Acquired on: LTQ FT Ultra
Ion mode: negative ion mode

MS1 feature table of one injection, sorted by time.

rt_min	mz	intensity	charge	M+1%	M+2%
13.75	213.245	1.7e3	-	-	-
13.78	473.182	5.6e3	-	-	-
13.78	450.222	2.6e3	-	-	-
13.78	457.151	2.3e3	-	-	-
13.78	535.146	2.2e3	-	-	-
13.78	593.297	2.1e3	-	-	-
13.78	454.217	2.0e3	-	-	-
13.78	601.266	2.0e3	-	-	-
13.78	731.293	1.7e3	-	-	-
13.82	814.327	6.6e3	-	-	-
13.82	565.266	5.2e3	-	-	-
13.82	529.209	3.8e3	-	-	-
13.82	447.131	3.0e3	-	-	-
13.82	665.282	2.4e3	-	-	-
13.85	531.224	6.5e3	-	-	-
13.85	501.214	4.8e3	-	-	-
13.85	645.256	3.1e3	-	-	-
13.85	499.198	2.7e3	-	-	-
13.85	540.218	2.1e3	-	-	-
13.85	568.249	1.7e3	-	-	-
13.85	484.191	1.7e3	-	-	-
13.85	518.248	1.6e3	-	-	-
13.88	691.298	2.1e3	-	-	-
13.88	691.262	2.0e3	-	-	-
13.88	613.229	1.9e3	-	-	-
13.88	509.131	1.9e3	-	-	-
13.88	673.251	1.8e3	-	-	-
13.88	460.206	1.8e3	-	-	-
13.91	359.150	3.1e3	-	-	-
13.91	443.137	1.9e3	-	-	-
13.91	446.191	1.9e3	-	-	-
13.94	361.166	3.6e3	-	-	-
13.94	665.214	3.2e3	-	-	-
13.94	397.114	2.3e3	-	-	-
13.94	467.120	2.0e3	-	-	-
13.97	475.162	5.9e3	-	-	-
14.01	495.260	3.2e3	-	-	-
14.01	351.182	2.9e3	-	-	-
14.01	439.234	2.8e3	-	-	-
14.01	546.207	2.1e3	-	-	-
14.01	432.175	2.0e3	-	-	-
14.01	679.298	1.9e3	-	-	-
14.01	543.261	1.9e3	-	-	-
14.01	459.130	1.9e3	-	-	-
14.01	576.217	1.7e3	-	-	-
14.01	307.119	1.6e3	-	-	-
14.04	436.206	3.6e3	-	-	-
14.04	562.238	2.7e3	-	-	-
14.04	661.287	2.2e3	-	-	-
14.04	449.255	2.0e3	-	-	-
14.04	594.264	1.9e3	-	-	-
14.04	657.257	1.8e3	-	-	-
14.04	579.172	1.8e3	-	-	-
14.04	213.255	1.4e3	-	-	-
14.07	489.140	2.0e3	-	-	-
14.07	333.171	2.0e3	-	-	-
14.07	721.309	1.7e3	-	-	-
14.07	420.211	1.6e3	-	-	-
14.07	566.269	1.5e3	-	-	-
14.10	485.182	2.8e3	-	-	-
14.10	571.256	2.3e3	-	-	-
14.10	576.254	2.1e3	-	-	-
14.10	524.186	2.1e3	-	-	-
14.10	327.146	1.9e3	-	-	-
14.10	561.162	1.7e3	-	-	-
14.10	380.144	1.4e3	-	-	-
14.13	621.292	2.7e3	-	-	-
14.13	438.149	1.8e3	-	-	-
14.13	671.272	1.8e3	-	-	-
14.17	537.271	4.1e3	-	-	-
14.17	355.177	2.1e3	-	-	-
14.17	557.203	2.1e3	-	-	-
14.17	479.266	2.1e3	-	-	-
14.17	526.238	2.0e3	-	-	-
14.17	355.140	1.8e3	-	-	-
14.17	392.180	1.6e3	-	-	-
14.20	407.208	5.4e3	-	-	-
14.20	220.973	4.9e3	-	-	-
14.20	380.180	2.5e3	-	-	-
14.20	682.444	2.0e3	-	-	-
14.20	417.120	1.9e3	-	-	-
14.20	438.222	1.8e3	-	-	-
14.20	729.313	1.4e3	-	-	-
14.23	731.293	2.3e3	-	-	-
14.23	550.202	2.2e3	-	-	-
14.23	590.233	1.5e3	-	-	-
14.23	510.170	1.5e3	-	-	-
14.26	459.167	4.1e3	-	-	-
14.26	589.266	3.6e3	-	-	-
14.26	465.250	3.5e3	-	-	-
14.26	395.208	3.4e3	-	-	-
14.26	492.233	2.8e3	-	-	-
14.26	539.287	1.9e3	-	-	-
14.26	677.319	1.7e3	-	-	-
14.26	464.238	1.5e3	-	-	-
14.26	541.266	1.5e3	-	-	-
14.26	613.266	1.4e3	-	-	-
14.30	433.224	4.2e3	-	-	-
14.30	365.197	2.7e3	-	-	-
14.30	494.248	2.0e3	-	-	-
